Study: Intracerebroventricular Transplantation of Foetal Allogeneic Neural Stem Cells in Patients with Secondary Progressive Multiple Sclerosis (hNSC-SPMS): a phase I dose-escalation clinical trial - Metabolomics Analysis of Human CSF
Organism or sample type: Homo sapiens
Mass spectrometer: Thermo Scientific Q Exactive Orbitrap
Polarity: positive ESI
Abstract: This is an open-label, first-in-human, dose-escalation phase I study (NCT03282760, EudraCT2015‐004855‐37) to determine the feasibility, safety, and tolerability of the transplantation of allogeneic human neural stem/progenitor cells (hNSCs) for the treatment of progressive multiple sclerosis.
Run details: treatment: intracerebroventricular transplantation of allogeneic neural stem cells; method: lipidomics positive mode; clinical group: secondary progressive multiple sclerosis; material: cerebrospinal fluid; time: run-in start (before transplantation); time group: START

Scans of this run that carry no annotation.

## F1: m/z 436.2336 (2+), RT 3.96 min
mz = np.array([209.1172, 135.0804, 117.0552, 251.1645])
I = np.array([1000, 284, 62, 33])

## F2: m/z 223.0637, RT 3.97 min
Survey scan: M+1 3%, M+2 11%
mz = np.array([223.0636, 149.9963, 128.1080, 165.1910])
I = np.array([1000, 449, 417, 383])

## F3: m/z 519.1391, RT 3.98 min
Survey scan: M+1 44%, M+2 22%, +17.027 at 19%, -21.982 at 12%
mz = np.array([167.0559, 299.0618, 201.7916, 130.1193, 57.9461])
I = np.array([1000, 923, 796, 781, 571])

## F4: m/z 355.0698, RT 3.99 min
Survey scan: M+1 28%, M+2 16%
mz = np.array([91.0580, 285.0102, 259.0016, 159.8526, 174.8912, 103.9863, 51.9915])
I = np.array([1000, 722, 272, 267, 225, 219, 197])

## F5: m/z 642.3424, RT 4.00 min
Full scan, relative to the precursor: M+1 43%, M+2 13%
mz = np.array([183.2872, 191.1063, 210.1909, 131.5002, 103.7324, 87.5023, 103.7413, 54.2724])
I = np.array([1000, 910, 893, 830, 771, 763, 762, 681])

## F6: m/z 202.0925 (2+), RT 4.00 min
mz = np.array([160.0456, 178.0559, 142.0345, 119.0193, 97.9561, 136.0453, 154.6247, 107.4930, 66.4382, 115.5977, 149.6431, 55.0209, 72.2670, 80.3664])
I = np.array([1000, 820, 281, 122, 103, 102, 95, 91, 91, 90, 89, 82, 81, 78])

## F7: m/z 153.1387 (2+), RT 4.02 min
mz = np.array([153.1386, 124.0997, 123.0915, 96.7403, 107.5068, 109.0764, 58.3995, 114.9869, 101.0239, 94.3986, 63.4977, 126.8777, 95.1045, 67.2510, 57.5732, 50.5703])
I = np.array([1000, 46, 20, 11, 11, 11, 10, 10, 10, 10, 10, 9, 9, 9, 9, 8])

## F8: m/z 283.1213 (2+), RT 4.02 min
mz = np.array([225.0427, 223.0640, 227.0215, 272.1889, 147.3986, 134.4005, 146.0866, 98.0144, 51.3039])
I = np.array([1000, 579, 96, 63, 55, 52, 49, 48, 42])

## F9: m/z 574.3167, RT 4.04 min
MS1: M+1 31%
mz = np.array([369.2216, 137.1272, 254.7796, 79.9822, 88.0881])
I = np.array([1000, 998, 933, 861, 827])

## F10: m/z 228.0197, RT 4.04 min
mz = np.array([205.9878, 205.0043, 95.0859, 95.9902])
I = np.array([1000, 341, 323, 217])

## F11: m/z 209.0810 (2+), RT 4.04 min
mz = np.array([135.0805, 149.0233, 167.0551, 107.0496])
I = np.array([1000, 255, 84, 84])

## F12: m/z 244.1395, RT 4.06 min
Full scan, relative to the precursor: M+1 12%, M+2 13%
mz = np.array([161.0658, 119.0191, 179.0764, 142.0350, 137.0296, 160.0453, 161.0416, 179.0522, 234.7976, 226.0927, 63.0275])
I = np.array([1000, 899, 845, 777, 608, 348, 122, 80, 65, 63, 54])

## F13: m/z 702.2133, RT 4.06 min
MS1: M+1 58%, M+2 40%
mz = np.array([91.0580, 344.0681, 63.9935, 51.9084])
I = np.array([1000, 853, 667, 642])

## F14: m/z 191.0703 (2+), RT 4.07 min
mz = np.array([149.0233, 135.0806, 107.0496, 167.0555])
I = np.array([1000, 295, 63, 37])

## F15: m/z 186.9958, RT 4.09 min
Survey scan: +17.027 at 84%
mz = np.array([104.9926, 163.9771, 86.0968, 183.7850, 147.9939, 67.8853])
I = np.array([1000, 330, 217, 201, 192, 165])

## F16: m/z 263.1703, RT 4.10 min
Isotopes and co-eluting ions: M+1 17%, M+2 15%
mz = np.array([161.0660, 119.0192, 179.0764, 137.0297, 161.0414, 179.0512, 160.0456, 101.0090, 132.1384, 203.1131, 247.9852, 163.1317, 148.0157, 153.0906, 153.8062])
I = np.array([1000, 900, 806, 584, 333, 210, 107, 62, 55, 52, 51, 43, 43, 42, 41])

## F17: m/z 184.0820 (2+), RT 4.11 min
mz = np.array([119.0192, 137.0295, 142.0351, 160.0456, 161.0649, 57.0706, 101.0088, 161.0486, 100.1441, 149.7316, 151.9349, 63.0660, 68.5429])
I = np.array([1000, 646, 447, 213, 99, 88, 79, 75, 68, 66, 64, 58, 54])

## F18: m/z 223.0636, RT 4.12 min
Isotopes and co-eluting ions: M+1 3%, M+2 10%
mz = np.array([223.0635, 128.9404, 123.8483, 165.1061])
I = np.array([1000, 257, 242, 234])

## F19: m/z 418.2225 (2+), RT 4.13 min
mz = np.array([191.1065, 209.1172, 135.0805, 117.0551, 173.0963, 251.1645, 161.0957, 107.0493, 102.8480, 108.9384, 164.8425, 259.1435, 210.8480, 139.2198, 165.4508, 60.0778, 61.8591, 51.0277])
I = np.array([1000, 474, 414, 195, 103, 65, 59, 53, 52, 49, 48, 48, 48, 48, 43, 42, 41, 40])

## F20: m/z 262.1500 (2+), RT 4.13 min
mz = np.array([160.0454, 178.0557, 142.0352, 179.5063, 277.5745, 127.5895, 169.7872, 180.7657, 113.6509, 102.4489, 53.8141, 178.0930, 59.7613, 72.8250, 63.7856])
I = np.array([1000, 574, 126, 49, 47, 47, 44, 44, 43, 42, 40, 40, 37, 36, 33])

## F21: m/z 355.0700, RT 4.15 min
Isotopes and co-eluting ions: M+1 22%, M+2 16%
mz = np.array([91.0580, 285.0096, 59.6413, 93.2899, 53.4318, 57.4314])
I = np.array([1000, 695, 230, 224, 219, 218])

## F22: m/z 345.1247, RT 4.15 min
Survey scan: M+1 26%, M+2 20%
mz = np.array([261.0304, 285.2977, 108.7930, 56.1598, 231.3359, 65.1733, 87.5785, 62.8510])
I = np.array([1000, 678, 273, 256, 253, 245, 234, 205])

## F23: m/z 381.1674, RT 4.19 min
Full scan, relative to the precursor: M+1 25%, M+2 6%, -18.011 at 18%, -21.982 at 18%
mz = np.array([381.1648, 301.3326, 169.1487, 90.9193])
I = np.array([1000, 872, 795, 744])

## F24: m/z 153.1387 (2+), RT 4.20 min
mz = np.array([153.1386, 124.0995, 123.0925, 109.0765, 110.0840, 145.2335, 124.1288, 162.1153, 75.9345, 93.4149, 92.6921, 51.5680, 69.0963, 70.3232, 61.4744, 59.0667])
I = np.array([1000, 31, 16, 14, 13, 12, 11, 11, 10, 10, 9, 9, 9, 9, 8, 8])

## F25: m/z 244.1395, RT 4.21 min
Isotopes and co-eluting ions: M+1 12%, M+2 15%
mz = np.array([119.0192, 161.0659, 179.0764, 142.0349, 137.0296, 160.0459, 161.0411, 101.0090, 179.0530, 184.0813])
I = np.array([1000, 912, 792, 679, 592, 370, 138, 100, 59, 53])

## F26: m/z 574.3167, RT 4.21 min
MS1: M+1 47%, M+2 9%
mz = np.array([454.0745, 188.8628, 150.0452, 88.9316, 57.0650])
I = np.array([1000, 997, 899, 898, 881])

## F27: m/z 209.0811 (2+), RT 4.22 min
mz = np.array([135.0805, 149.0233, 167.0554, 107.0493])
I = np.array([1000, 243, 92, 64])

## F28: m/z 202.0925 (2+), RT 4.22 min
mz = np.array([160.0454, 178.0559, 142.0348, 119.0195, 136.0459, 137.0303, 156.8046, 97.8730, 56.0343, 72.0613, 85.7521, 60.0522])
I = np.array([1000, 708, 286, 93, 68, 62, 56, 52, 47, 45, 43, 43])

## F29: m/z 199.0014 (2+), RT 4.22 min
mz = np.array([175.9856, 116.9722, 175.9997, 131.9955, 129.9962, 152.9696, 145.9908, 134.9967, 148.0060, 155.6462, 130.1408, 71.7444, 53.5093, 60.8608, 56.1222])
I = np.array([1000, 294, 151, 149, 125, 109, 95, 93, 78, 74, 73, 72, 65, 65, 60])

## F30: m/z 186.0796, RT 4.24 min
mz = np.array([121.0170, 139.0271, 144.0325, 146.8847, 67.9600])
I = np.array([1000, 833, 408, 299, 259])

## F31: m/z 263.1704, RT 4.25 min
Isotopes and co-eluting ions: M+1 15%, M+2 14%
mz = np.array([161.0659, 119.0192, 179.0764, 137.0296, 161.0401, 179.0511, 101.0093, 160.0455, 203.1125, 101.9501, 178.0552, 132.1385, 161.0095, 195.8194])
I = np.array([1000, 967, 848, 647, 405, 183, 104, 71, 57, 47, 36, 36, 33, 31])

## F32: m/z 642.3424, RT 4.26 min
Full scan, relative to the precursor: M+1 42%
mz = np.array([191.1069, 434.5070, 411.2404, 433.1248, 632.4902, 209.2547, 135.9220, 114.0134])
I = np.array([1000, 889, 834, 795, 741, 735, 668, 631])

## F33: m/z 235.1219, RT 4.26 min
mz = np.array([217.0974, 157.9192, 77.0591, 50.9240])
I = np.array([1000, 866, 822, 701])

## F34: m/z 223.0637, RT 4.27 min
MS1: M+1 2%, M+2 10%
mz = np.array([223.0635, 214.0835, 150.1586, 168.0813, 104.0766])
I = np.array([1000, 315, 290, 264, 258])

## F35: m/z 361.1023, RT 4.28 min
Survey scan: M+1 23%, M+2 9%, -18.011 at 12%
mz = np.array([277.0086, 258.9984, 295.9788, 283.7847, 246.2314, 59.0657])
I = np.array([1000, 771, 756, 502, 487, 392])

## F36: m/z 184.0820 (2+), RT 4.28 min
mz = np.array([119.0192, 137.0296, 142.0349, 160.0454, 179.0765, 161.0656, 101.0090, 126.9820, 190.9109, 98.4242, 122.5927, 73.7162, 97.6588, 105.4208, 72.2409, 61.5309, 58.8489])
I = np.array([1000, 799, 539, 193, 133, 129, 108, 57, 53, 49, 44, 42, 42, 40, 39, 38, 34])

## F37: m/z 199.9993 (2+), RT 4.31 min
mz = np.array([176.9830, 134.9966, 116.9861, 98.9758, 153.9670, 132.9932, 114.9832, 153.0073, 116.1074, 116.9727, 158.9730, 68.7155])
I = np.array([1000, 913, 892, 637, 368, 315, 273, 269, 150, 132, 122, 80])

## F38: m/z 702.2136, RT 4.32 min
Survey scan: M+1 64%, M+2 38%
mz = np.array([115.1069, 545.7491, 518.4849, 579.2906, 119.8585, 91.0579, 366.3338, 80.9911, 198.0522, 75.8765, 60.9761])
I = np.array([1000, 961, 952, 941, 893, 886, 868, 866, 839, 794, 767])

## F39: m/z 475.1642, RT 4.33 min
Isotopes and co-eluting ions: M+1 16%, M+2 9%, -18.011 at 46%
mz = np.array([415.1403, 370.9116, 369.1311, 245.9694, 107.9415, 112.8515])
I = np.array([1000, 734, 729, 677, 627, 594])

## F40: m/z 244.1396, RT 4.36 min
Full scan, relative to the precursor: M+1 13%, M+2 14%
mz = np.array([119.0192, 161.0658, 179.0765, 137.0295, 142.0348, 160.0457, 101.0092, 161.0415, 184.0815, 160.9872, 101.9503, 179.0534, 204.0119])
I = np.array([1000, 775, 660, 602, 571, 276, 95, 95, 50, 40, 36, 35, 34])

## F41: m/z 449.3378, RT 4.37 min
mz = np.array([271.3437, 195.8175, 319.4368, 288.4222, 193.3911, 138.7161, 111.8103, 210.6038])
I = np.array([1000, 998, 988, 982, 929, 896, 877, 877])

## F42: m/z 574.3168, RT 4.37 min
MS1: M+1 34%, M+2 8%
mz = np.array([267.7326, 135.0803, 402.4032, 179.8089])
I = np.array([1000, 861, 848, 769])

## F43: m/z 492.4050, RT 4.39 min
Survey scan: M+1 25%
mz = np.array([450.0797, 240.7465, 464.0381, 189.1779, 74.9403])
I = np.array([1000, 943, 892, 862, 767])

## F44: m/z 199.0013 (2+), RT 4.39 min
mz = np.array([175.9854, 116.9724, 131.9954, 176.0009, 127.9803, 157.9745, 129.9961, 152.9686, 200.6576, 56.0633])
I = np.array([1000, 397, 259, 190, 146, 136, 106, 105, 71, 56])

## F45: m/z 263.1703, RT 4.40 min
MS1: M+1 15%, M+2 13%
mz = np.array([161.0659, 119.0192, 179.0763, 137.0296, 161.0398, 179.0510, 101.0090, 160.0458, 203.1128])
I = np.array([1000, 991, 718, 610, 354, 122, 86, 75, 55])

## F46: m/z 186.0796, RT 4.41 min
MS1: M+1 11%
mz = np.array([121.0167, 139.0267, 101.8587, 154.0779])
I = np.array([1000, 892, 422, 421])

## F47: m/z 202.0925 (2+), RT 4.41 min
mz = np.array([160.0455, 178.0559, 142.0350, 119.0191, 137.0294, 55.8365, 183.8985, 197.5544, 70.2788, 172.0458, 151.6903, 161.9337, 55.6334, 68.7858])
I = np.array([1000, 606, 225, 101, 77, 56, 51, 48, 47, 45, 44, 44, 38, 36])

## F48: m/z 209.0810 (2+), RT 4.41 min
mz = np.array([135.0805, 149.0233, 167.0551, 107.0496])
I = np.array([1000, 251, 98, 68])

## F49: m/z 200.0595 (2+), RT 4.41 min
mz = np.array([176.9830, 116.9861, 134.9966, 98.9757, 153.9672, 114.9831, 153.0070, 132.9928, 116.1075, 158.9728, 116.9724, 158.0121, 116.9942, 158.1173, 194.9933, 167.1407, 113.9455, 138.4838, 54.5170, 121.4916, 80.2792, 55.2551])
I = np.array([1000, 631, 561, 534, 330, 241, 169, 156, 155, 134, 128, 117, 89, 86, 63, 57, 56, 53, 53, 52, 52, 46])

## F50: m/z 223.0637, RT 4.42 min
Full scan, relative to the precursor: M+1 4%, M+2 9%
mz = np.array([223.0639, 120.0951, 112.7265, 123.5948, 73.7704, 71.3484, 72.8622, 80.8302, 57.7760, 50.8903, 51.5966, 63.7384, 56.1481])
I = np.array([1000, 304, 304, 296, 286, 285, 271, 263, 247, 228, 228, 214, 208])

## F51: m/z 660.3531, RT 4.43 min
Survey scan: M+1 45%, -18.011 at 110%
mz = np.array([175.4626, 135.0803, 87.5374, 89.2595, 65.3647, 56.0972, 109.9188, 59.8383])
I = np.array([1000, 857, 828, 737, 734, 725, 707, 616])
